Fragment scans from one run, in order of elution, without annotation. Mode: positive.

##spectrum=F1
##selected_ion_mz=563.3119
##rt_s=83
# Product m/z	RelativeIntensity
104.1071	0.129
104.1197	0.052
119.0833	0.055
343.1877	0.188
414.9520	0.026
415.1446	0.077
502.9951	0.085
526.3106	0.058
526.3462	0.203
533.7856	0.029
563.3116	1.000
//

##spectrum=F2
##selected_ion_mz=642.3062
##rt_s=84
# Product m/z	RelativeIntensity
104.1089	0.043
282.0478	0.037
296.0568	0.012
343.1926	0.104
399.2000	0.007
463.1750	0.010
467.1879	0.010
479.1761	0.007
479.1954	0.014
521.3378	0.008
523.2035	0.015
523.2203	0.016
526.2592	0.125
544.3319	0.026
582.2842	0.284
598.2623	0.008
625.2639	0.014
642.3044	1.000
//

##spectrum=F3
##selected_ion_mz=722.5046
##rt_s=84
# Product m/z	RelativeIntensity
104.1065	0.050
133.0898	0.018
173.0946	0.007
184.0696	0.050
291.2271	0.044
502.2516	0.035
558.2579	0.037
558.2946	0.123
577.7224	0.013
660.2901	0.179
662.2609	0.022
662.2855	0.040
705.4688	0.092
705.4833	0.060
722.5002	1.000
//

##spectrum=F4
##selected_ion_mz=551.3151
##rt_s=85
# Product m/z	RelativeIntensity
86.1000	0.023
104.1067	0.071
104.1154	0.009
104.1439	0.018
135.1149	0.005
162.9508	0.043
317.1119	0.016
343.1865	0.025
362.2776	0.026
455.1806	0.048
455.2017	0.010
473.2055	0.089
479.1773	0.020
479.1989	0.020
491.2801	0.020
492.2787	0.080
492.2973	0.010
502.3305	0.160
521.7595	0.016
521.7798	0.021
526.3350	0.083
551.3104	1.000
//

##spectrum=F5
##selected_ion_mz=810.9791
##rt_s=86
# Product m/z	RelativeIntensity
104.1058	0.038
551.3058	0.079
810.9745	1.000
//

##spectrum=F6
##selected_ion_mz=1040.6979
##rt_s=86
# Product m/z	RelativeIntensity
104.1086	0.043
104.1216	0.039
184.0731	0.120
502.3342	0.141
520.3437	1.000
521.3426	0.781
980.4901	0.039
//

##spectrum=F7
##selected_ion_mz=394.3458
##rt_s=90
# Product m/z	RelativeIntensity
89.0616	0.196
133.0901	0.040
149.0166	0.056
149.0304	0.113
195.1222	1.000
377.3306	0.554
394.3434	0.832
//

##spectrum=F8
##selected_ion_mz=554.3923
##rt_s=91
# Product m/z	RelativeIntensity
124.9983	0.021
184.0729	0.419
266.9963	0.016
355.0710	0.025
371.0930	0.025
478.3230	0.121
496.3402	1.000
496.3799	0.013
554.3879	0.183
//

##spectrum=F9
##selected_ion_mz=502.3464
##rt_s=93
# Product m/z	RelativeIntensity
71.0872	0.005
86.0974	0.007
88.1134	0.019
89.0631	0.010
119.0829	0.014
121.0666	0.013
131.0079	0.009
133.0890	0.021
165.0991	0.016
177.1117	0.005
189.1638	0.005
205.1620	0.007
211.1289	0.006
247.2060	0.008
291.2322	0.065
313.2737	0.143
319.2887	0.031
335.2525	0.017
359.2078	0.078
389.9526	0.005
442.0765	0.011
443.2763	0.199
485.2719	0.021
485.3479	0.230
502.3521	1.000
//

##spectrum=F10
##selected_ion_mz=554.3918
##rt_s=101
# Product m/z	RelativeIntensity
104.1070	0.029
184.0728	0.100
478.3282	0.052
496.3401	1.000
554.3898	0.122
//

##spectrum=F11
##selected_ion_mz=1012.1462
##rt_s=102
# Product m/z	RelativeIntensity
104.1081	0.040
496.3523	0.025
502.3540	0.025
510.3730	0.026
518.3046	0.026
518.3223	0.009
519.3085	0.069
763.4852	0.010
1012.1560	1.000
//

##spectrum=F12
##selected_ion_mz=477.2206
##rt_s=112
# Product m/z	RelativeIntensity
165.0291	0.030
172.9415	0.030
183.0392	0.184
229.0013	0.418
312.9416	0.020
319.1934	0.219
343.1941	0.085
372.9387	0.200
379.1011	0.202
417.1288	0.070
417.1573	0.180
417.2354	0.023
433.7693	0.096
435.1712	1.000
460.2612	0.049
//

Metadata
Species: Rattus norvegicus
Study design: Plasma metabolomics of high and low capacity running rats fed ad libitum or calorie restricted (40%) for one year. Animals were sampled fed or fasted. The aim is to link caloric restriction effects to intrinsic oxidative capacity.
Method: reversed phase LC-QTOF
Material: plasma
Feeding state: Fast
Genotype: high capacity runner
Time: 52 weeks of diet
Treatment: caloric restriction 40%
Study: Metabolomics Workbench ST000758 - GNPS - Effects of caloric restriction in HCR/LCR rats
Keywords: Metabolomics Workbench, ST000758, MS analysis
